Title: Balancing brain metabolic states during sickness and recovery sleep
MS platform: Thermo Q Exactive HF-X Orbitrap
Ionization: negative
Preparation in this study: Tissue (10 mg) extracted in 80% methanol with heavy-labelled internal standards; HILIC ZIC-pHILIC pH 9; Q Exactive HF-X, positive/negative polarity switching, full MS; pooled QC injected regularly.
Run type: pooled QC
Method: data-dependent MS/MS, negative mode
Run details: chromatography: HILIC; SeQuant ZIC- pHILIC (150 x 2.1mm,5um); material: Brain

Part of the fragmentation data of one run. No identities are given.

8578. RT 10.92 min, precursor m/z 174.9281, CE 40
156.9460 100
78.9590 47

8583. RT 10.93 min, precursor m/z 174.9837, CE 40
156.9460 100
78.9590 45

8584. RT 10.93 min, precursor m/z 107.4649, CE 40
78.9590 100
76.9798 29
99.9257 4
62.9638 3

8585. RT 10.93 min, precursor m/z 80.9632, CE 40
80.9633 100
78.9590 30
62.9640 2

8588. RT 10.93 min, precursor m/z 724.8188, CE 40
372.8900 100
336.8687 39
354.8782 29
258.8811 18
276.8919 18
548.8545 16
174.9567 9
156.9462 8
304.2863 6
318.8575 5
372.8351 4
372.9439 4
720.9392 2
202.8498 2
112.0583 2
101.9596 2
197.0282 2
372.8489 2
192.9706 2

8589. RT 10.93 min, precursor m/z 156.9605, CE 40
78.9590 100

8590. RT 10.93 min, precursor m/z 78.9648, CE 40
78.9590 100

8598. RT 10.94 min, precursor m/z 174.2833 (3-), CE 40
156.9457 100
78.9589 30

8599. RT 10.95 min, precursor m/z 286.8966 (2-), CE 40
268.8859 100
286.8969 36
277.8917 23
78.9588 13
138.9352 5
269.3886 4
212.2192 4
367.8720 3
342.0908 3
238.8986 3
235.1985 3
448.8441 3
289.6604 3
89.2383 3
268.8573 3
69.0545 3
58.4971 3
92.5911 3

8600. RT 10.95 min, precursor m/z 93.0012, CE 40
74.9907 100
76.9875 58
93.0015 47
73.0115 44
65.0396 31

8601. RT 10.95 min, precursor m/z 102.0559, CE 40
102.0558 100
73.0295 34

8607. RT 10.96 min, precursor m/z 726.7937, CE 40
374.8741 100
356.8605 30
338.8578 25
550.8362 21
278.8665 9
156.9463 7
78.9590 6
276.8905 5
304.2690 2

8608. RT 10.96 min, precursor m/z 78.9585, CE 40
78.9590 100

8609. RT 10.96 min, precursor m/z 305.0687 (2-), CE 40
143.0462 100
128.0352 94
272.0895 59
156.9461 47
78.9587 29
99.0559 24
254.0780 23
74.0245 22
179.0457 19
210.0878 18
228.0544 17
86.0247 13
228.0282 13
305.0660 13
100.0040 11
146.0454 11
288.9536 10
175.0182 10
153.0667 9
58.0295 9
156.9148 9
338.0451 7

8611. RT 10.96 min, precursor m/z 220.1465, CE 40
220.1470 100
205.1234 29
148.0529 6
78.9589 2
134.0696 2
55.0440 1
55.0363 1
63.8951 1
148.8884 1
177.1278 1

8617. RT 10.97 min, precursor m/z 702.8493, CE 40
174.9566 100
156.9461 60
350.9207 43
78.9589 8

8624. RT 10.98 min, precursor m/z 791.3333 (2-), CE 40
174.9565 100
156.9460 47
350.9206 45
526.8832 13
175.9600 3
352.9254 3
351.9240 3
176.9602 2

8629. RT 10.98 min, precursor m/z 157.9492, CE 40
78.9590 100
157.9495 82
79.9632 9
80.9632 6

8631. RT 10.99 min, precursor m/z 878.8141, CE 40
174.9566 100
156.9460 60
350.9207 38
78.9589 9
526.8846 5

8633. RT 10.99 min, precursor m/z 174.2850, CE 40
156.9457 100
78.9589 42

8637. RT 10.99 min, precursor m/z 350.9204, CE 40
174.9566 100
156.9460 64
78.9589 16

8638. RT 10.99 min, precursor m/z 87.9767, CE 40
78.9590 100
80.9633 66
79.9632 4

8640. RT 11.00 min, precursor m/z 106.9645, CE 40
78.9590 100
76.9797 32

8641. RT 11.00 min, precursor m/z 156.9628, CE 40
78.9590 100

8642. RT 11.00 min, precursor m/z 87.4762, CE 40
78.9590 100

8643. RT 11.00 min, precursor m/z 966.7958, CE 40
174.9566 100
156.9460 54
350.9206 36
526.8846 11
78.9589 9

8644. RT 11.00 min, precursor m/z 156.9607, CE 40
78.9590 100

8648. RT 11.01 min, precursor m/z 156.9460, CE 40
78.9590 100
156.9460 79

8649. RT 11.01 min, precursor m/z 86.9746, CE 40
78.9590 100

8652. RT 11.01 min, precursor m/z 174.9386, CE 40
156.9460 100
78.9590 43

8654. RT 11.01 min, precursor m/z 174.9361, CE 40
156.9460 100
78.9590 44

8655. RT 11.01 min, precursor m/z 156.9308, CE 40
78.9590 100

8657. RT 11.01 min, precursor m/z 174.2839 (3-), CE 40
156.9457 100
78.9590 25

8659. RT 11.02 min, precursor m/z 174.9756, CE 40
156.9461 100
78.9590 43

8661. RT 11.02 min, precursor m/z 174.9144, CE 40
156.9460 100
78.9590 44

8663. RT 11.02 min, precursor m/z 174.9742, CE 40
156.9460 100
78.9590 44

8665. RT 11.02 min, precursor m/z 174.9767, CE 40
156.9460 100
78.9590 43

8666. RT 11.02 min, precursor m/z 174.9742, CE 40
156.9461 100
78.9590 44

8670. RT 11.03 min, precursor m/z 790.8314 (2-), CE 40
174.9566 100
156.9460 47
350.9207 45
526.8849 15
227.2676 3

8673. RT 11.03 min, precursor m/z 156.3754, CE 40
78.9589 100

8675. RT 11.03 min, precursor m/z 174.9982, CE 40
156.9461 100
78.9590 45

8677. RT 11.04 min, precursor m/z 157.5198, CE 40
78.9590 100

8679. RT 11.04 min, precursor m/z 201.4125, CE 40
78.9590 100
156.9463 25
125.0963 3

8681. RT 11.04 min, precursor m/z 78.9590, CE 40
78.9590 100

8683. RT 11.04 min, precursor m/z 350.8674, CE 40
174.9567 100
156.9461 54
78.9590 13

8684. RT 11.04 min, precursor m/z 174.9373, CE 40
156.9461 100
78.9590 46

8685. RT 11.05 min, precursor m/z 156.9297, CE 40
78.9590 100

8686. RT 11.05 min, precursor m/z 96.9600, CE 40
78.9590 100
96.9602 47
80.9632 5

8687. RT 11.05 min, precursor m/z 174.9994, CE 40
156.9461 100
78.9590 43

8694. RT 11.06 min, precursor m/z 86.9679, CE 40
78.9590 100

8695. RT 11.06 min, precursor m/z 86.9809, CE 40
78.9590 100

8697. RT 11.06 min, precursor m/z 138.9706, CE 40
94.9808 100
79.9573 50
62.9640 31
78.9590 28
138.9704 28
109.0250 14
110.9405 8
111.0083 3

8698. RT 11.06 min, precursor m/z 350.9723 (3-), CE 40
174.9566 100
156.9460 62
78.9589 8

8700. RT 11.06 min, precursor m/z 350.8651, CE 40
174.9566 100
156.9460 51
78.9588 10

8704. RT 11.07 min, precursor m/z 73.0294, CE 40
73.0295 100
71.0136 1

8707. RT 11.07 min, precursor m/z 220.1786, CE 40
220.1791 100
205.1232 24
148.0533 5
156.9467 2
78.9591 1
79.8774 1
55.0442 1

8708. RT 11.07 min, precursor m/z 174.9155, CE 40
156.9460 100
78.9590 47

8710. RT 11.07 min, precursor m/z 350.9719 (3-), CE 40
174.9566 100
156.9460 58
78.9588 7

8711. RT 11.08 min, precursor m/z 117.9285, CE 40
117.9286 100
100.9258 23
74.0247 2
74.0325 1
72.0090 1

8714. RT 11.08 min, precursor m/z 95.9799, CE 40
78.9590 100
77.9695 38
95.9802 13
79.9631 5
